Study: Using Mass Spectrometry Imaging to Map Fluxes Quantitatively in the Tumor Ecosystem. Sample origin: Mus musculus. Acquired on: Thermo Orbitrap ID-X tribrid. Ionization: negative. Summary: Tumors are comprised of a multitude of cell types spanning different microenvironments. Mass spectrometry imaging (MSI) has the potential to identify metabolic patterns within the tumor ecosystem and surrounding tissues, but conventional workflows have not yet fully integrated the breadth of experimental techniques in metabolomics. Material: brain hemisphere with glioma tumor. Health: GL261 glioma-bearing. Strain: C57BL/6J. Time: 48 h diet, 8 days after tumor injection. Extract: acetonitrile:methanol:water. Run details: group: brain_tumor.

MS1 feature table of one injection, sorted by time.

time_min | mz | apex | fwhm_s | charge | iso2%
0.97 | 116.080 | 2.9e4 | 7 | - | -
0.97 | 481.750 | 2.3e4 | 10 | - | -
0.97 | 93.035 | 2.1e4 | 10 | - | -
0.97 | 794.557 | 1.8e4 | 7 | - | -
0.97 | 137.024 | 1.5e4 | 7 | - | -
0.97 | 792.542 | 1.4e4 | 9 | - | -
0.97 | 155.071 | 1.3e4 | 9 | - | -
0.97 | 846.589 | 1.2e4 | 12 | - | -
0.97 | 790.542 | 1.2e4 | 25 | - | -
0.97 | 75.962 | 1.1e4 | 12 | - | -
0.97 | 210.077 | 7.2e3 | 9 | - | -
0.97 | 772.531 | 5.8e3 | 10 | - | -
0.97 | 317.160 | 5.2e3 | 9 | - | -
0.97 | 289.129 | 4.8e3 | 16 | - | -
0.97 | 111.045 | 4.5e3 | 14 | - | -
0.97 | 75.045 | 3.9e3 | 7 | - | -
0.97 | 111.020 | 2.9e3 | 12 | - | -
1.00 | 478.294 | 2.7e4 | 10 | - | -
1.00 | 214.145 | 2.3e4 | 7 | - | -
1.00 | 436.283 | 2.0e4 | 9 | - | -
1.00 | 604.326 | 2.0e4 | 9 | - | -
1.00 | 885.552 | 1.9e4 | 10 | - | -
1.00 | 165.055 | 1.9e4 | 5 | - | -
1.00 | 462.299 | 1.8e4 | 12 | - | -
1.00 | 762.510 | 1.7e4 | 9 | - | -
1.00 | 818.558 | 1.6e4 | 10 | - | -
1.00 | 96.977 | 1.6e4 | 10 | - | -
1.00 | 525.282 | 1.5e4 | 12 | - | -
1.00 | 628.325 | 1.3e4 | 12 | - | -
1.00 | 481.247 | 1.2e4 | 12 | - | -
1.00 | 464.315 | 1.2e4 | 10 | - | -
1.00 | 145.050 | 1.2e4 | 7 | - | -
1.00 | 151.076 | 1.1e4 | 10 | - | -
1.00 | 174.085 | 1.0e4 | 5 | - | -
1.00 | 460.328 | 1.0e4 | 9 | - | -
1.00 | 580.325 | 9.3e3 | 9 | - | -
1.00 | 270.813 | 8.3e3 | 15 | - | -
1.00 | 139.076 | 8.0e3 | 14 | - | -
1.00 | 566.346 | 8.0e3 | 9 | - | -
1.00 | 113.061 | 7.5e3 | 12 | - | -
1.00 | 568.361 | 7.5e3 | 9 | - | -
1.00 | 183.066 | 7.1e3 | 9 | - | -
1.00 | 554.309 | 7.0e3 | 7 | - | -
1.00 | 435.251 | 6.5e3 | 9 | - | -
1.00 | 138.019 | 6.2e3 | 10 | - | -
1.00 | 470.255 | 4.4e3 | 9 | - | -
1.00 | 164.035 | 4.1e3 | 9 | - | -
1.00 | 166.051 | 2.7e3 | 24 | - | -
1.00 | 116.072 | 2.2e3 | 12 | - | -
1.03 | 170.119 | 3.1e4 | 5 | - | -
1.03 | 169.087 | 2.6e4 | 5 | - | -
1.03 | 172.098 | 2.6e4 | 5 | - | -
1.03 | 540.331 | 2.5e4 | 9 | 1 | -
1.03 | 136.040 | 2.1e4 | 5 | - | -
1.03 | 409.236 | 1.6e4 | 10 | - | -
1.03 | 245.103 | 1.5e4 | 9 | - | -
1.03 | 201.077 | 1.5e4 | 10 | - | -
1.03 | 180.034 | 1.2e4 | 5 | - | -
1.03 | 135.045 | 1.1e4 | 7 | - | -
1.03 | 227.093 | 1.1e4 | 14 | - | -
1.03 | 457.246 | 1.0e4 | 5 | - | -
1.03 | 130.087 | 8.8e3 | 17 | - | -
1.03 | 766.541 | 8.6e3 | 10 | - | -
1.03 | 213.077 | 7.3e3 | 14 | - | -
1.03 | 155.002 | 5.4e3 | 23 | - | -
1.03 | 805.581 | 4.9e3 | 24 | - | -
1.03 | 125.061 | 4.9e3 | 9 | - | -
1.03 | 287.114 | 4.3e3 | 10 | - | -
1.03 | 96.960 | 3.6e3 | 10 | - | -
1.03 | 146.025 | 2.9e3 | 10 | - | -
1.03 | 554.346 | 2.9e3 | 9 | - | -
1.05 | 93.001 | 3.0e4 | 12 | - | -
1.05 | 159.066 | 1.8e4 | 7 | - | -
1.05 | 231.087 | 1.7e4 | 7 | - | -
1.05 | 117.055 | 1.2e4 | 10 | - | -
1.05 | 157.051 | 1.2e4 | 7 | - | -
1.05 | 171.066 | 1.1e4 | 7 | - | -
1.05 | 187.061 | 1.1e4 | 9 | - | -
1.05 | 92.022 | 9.4e3 | 17 | - | -
1.05 | 151.040 | 8.4e3 | 9 | - | -
1.05 | 425.231 | 7.9e3 | 7 | - | -
1.05 | 261.135 | 7.6e3 | 7 | - | -
1.05 | 114.936 | 7.1e3 | 19 | - | -
1.05 | 169.051 | 5.1e3 | 10 | - | -
1.05 | 99.926 | 4.6e3 | 12 | - | -
1.05 | 97.066 | 4.6e3 | 9 | - | -
1.05 | 141.056 | 3.2e3 | 10 | - | -
1.08 | 78.959 | 3.1e4 | 9 | - | -
1.08 | 137.036 | 2.1e4 | 10 | - | -
1.08 | 134.047 | 2.0e4 | 9 | - | -
1.08 | 116.934 | 1.9e4 | 7 | - | -
1.08 | 178.051 | 1.6e4 | 21 | - | -
1.08 | 173.045 | 1.6e4 | 7 | - | -
1.08 | 189.077 | 1.6e4 | 10 | - | -
1.08 | 73.029 | 1.5e4 | 12 | - | -
1.08 | 88.040 | 1.5e4 | 10 | - | -
1.08 | 125.899 | 1.3e4 | 7 | - | -
1.08 | 175.061 | 1.1e4 | 10 | - | -
1.08 | 143.035 | 1.0e4 | 7 | - | -
1.08 | 169.098 | 8.9e3 | 21 | - | -
